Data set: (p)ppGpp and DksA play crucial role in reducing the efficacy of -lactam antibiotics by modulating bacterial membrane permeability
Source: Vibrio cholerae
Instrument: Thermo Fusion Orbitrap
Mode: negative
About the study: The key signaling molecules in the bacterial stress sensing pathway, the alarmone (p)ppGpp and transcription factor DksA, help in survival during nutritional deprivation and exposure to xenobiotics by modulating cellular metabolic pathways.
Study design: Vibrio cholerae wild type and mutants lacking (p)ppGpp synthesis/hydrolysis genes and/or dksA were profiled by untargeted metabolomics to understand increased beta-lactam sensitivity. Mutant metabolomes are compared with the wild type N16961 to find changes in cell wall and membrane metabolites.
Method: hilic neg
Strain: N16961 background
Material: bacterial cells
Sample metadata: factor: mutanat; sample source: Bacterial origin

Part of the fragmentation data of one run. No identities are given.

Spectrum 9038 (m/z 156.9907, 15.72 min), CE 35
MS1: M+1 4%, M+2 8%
59.014 100

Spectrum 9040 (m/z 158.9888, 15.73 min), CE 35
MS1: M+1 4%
59.014 100
60.017 2
61.018 4

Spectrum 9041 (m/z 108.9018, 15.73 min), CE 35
50.094 86
51.006 87
56.146 100
70.410 81
79.681 82
87.045 80
89.088 90
91.375 90

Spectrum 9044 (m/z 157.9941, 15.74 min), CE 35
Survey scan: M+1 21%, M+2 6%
59.014 100
60.017 32
80.052 2
88.042 2
89.043 3
117.131 2
149.824 2

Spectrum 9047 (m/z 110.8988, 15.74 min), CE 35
51.464 76
55.708 76
56.806 87
57.446 78
60.219 83
69.240 80
69.543 93
73.748 73
73.892 74
75.298 68
87.312 78
107.513 100

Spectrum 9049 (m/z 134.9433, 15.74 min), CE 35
70.044 89
99.925 100

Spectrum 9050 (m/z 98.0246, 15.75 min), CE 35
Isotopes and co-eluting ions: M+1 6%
58.050 85
64.163 98
64.283 73
69.300 79
76.654 100
81.072 94
98.024 77

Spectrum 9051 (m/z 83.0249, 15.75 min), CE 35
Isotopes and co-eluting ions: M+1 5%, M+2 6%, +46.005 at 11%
51.275 85
51.285 94
51.378 97
60.583 96
68.001 100
76.220 92
80.243 85

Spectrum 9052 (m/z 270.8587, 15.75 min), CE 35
56.983 72
150.000 96
204.954 78
237.190 100

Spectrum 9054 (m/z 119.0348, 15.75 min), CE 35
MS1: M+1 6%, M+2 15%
59.014 100

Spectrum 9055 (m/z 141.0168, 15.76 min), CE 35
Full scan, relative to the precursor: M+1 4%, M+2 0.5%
59.014 100

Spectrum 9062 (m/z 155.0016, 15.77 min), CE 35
59.014 100
76.970 2

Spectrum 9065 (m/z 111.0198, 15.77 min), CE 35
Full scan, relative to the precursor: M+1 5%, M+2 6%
52.149 46
53.596 48
60.623 41
62.643 42
64.270 53
67.989 42
69.391 40
69.393 49
111.020 100

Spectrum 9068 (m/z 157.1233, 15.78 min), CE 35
59.014 100

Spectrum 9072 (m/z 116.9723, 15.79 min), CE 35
59.013 100
78.964 23
99.026 27
99.925 37

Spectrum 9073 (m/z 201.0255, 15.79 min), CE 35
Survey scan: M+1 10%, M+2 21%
59.013 100
59.953 10
82.943 10
128.889 11
162.165 10
185.190 11

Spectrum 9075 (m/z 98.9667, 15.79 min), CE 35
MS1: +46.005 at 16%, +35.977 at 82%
51.139 24
53.577 24
59.013 32
60.993 100
63.747 24
71.278 22

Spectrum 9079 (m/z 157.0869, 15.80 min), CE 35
59.014 100

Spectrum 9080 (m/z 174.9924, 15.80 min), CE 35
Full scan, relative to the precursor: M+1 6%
51.311 21
53.182 18
55.318 21
59.013 100
59.110 25
65.482 22
70.818 25
75.265 23
132.982 39

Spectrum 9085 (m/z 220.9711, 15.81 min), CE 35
59.013 100
60.511 30
60.645 34
71.544 36
153.120 36
161.276 37
166.667 39
173.556 80
218.628 35

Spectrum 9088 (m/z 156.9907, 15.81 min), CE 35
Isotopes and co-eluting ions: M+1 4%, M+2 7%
59.014 100

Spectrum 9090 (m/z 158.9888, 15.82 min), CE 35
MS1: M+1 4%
59.014 100
60.017 2
61.018 8

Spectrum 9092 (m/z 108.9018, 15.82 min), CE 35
50.438 73
50.924 86
72.942 76
85.655 91
89.579 90
90.350 91
90.634 100
96.254 83
98.594 76

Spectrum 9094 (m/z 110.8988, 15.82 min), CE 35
56.272 83
59.350 77
60.517 78
60.532 82
69.175 77
73.381 100
76.689 76
78.131 74
86.063 74
87.988 86
90.256 82
98.225 82

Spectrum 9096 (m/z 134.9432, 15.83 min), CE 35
59.013 100
72.030 39
87.892 41
97.093 38

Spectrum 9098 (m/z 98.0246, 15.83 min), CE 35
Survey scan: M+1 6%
56.190 81
76.660 90
86.745 100
87.161 83

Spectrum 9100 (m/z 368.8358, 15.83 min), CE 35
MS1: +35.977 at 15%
58.056 76
139.168 93
144.038 77
170.083 89
213.090 84
238.185 77
305.760 75
336.285 100

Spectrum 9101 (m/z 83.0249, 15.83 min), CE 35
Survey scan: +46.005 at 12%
83.025 100

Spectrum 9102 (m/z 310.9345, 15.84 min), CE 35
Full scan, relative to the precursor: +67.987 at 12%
59.013 100
68.018 34
129.082 40
183.011 49
202.149 39
282.055 43

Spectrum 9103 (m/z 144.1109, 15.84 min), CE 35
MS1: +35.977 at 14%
61.988 100
71.947 88
73.094 74
108.976 88

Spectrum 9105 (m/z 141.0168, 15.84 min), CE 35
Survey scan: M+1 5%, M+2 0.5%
59.014 100

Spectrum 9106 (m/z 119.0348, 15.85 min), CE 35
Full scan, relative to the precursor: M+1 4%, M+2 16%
59.014 100

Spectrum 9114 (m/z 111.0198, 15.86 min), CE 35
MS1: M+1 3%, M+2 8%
54.873 38
57.832 35
60.211 37
78.597 36
81.831 36
82.347 49
111.020 100

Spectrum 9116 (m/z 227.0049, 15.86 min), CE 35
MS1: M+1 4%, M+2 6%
59.014 100
148.973 12
166.983 24
214.944 5

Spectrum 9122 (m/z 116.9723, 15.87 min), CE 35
59.013 100
59.015 37
75.008 41

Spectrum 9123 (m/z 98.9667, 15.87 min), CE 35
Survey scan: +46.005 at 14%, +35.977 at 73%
50.831 19
55.177 22
60.993 100
63.851 18
71.050 19
81.298 21
88.231 20

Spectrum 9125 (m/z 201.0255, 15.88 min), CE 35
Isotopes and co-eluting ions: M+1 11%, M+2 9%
51.036 12
55.340 11
59.014 100
72.185 10
88.879 12
93.160 10
108.166 10
109.227 10
138.337 11
152.252 11

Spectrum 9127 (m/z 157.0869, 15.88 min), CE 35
59.014 100

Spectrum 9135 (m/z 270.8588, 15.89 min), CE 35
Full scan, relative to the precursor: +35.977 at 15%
72.995 58
80.101 60
80.104 65
131.928 60
132.946 100
209.115 64

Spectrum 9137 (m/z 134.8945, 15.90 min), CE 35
59.013 100
88.048 40
134.894 89
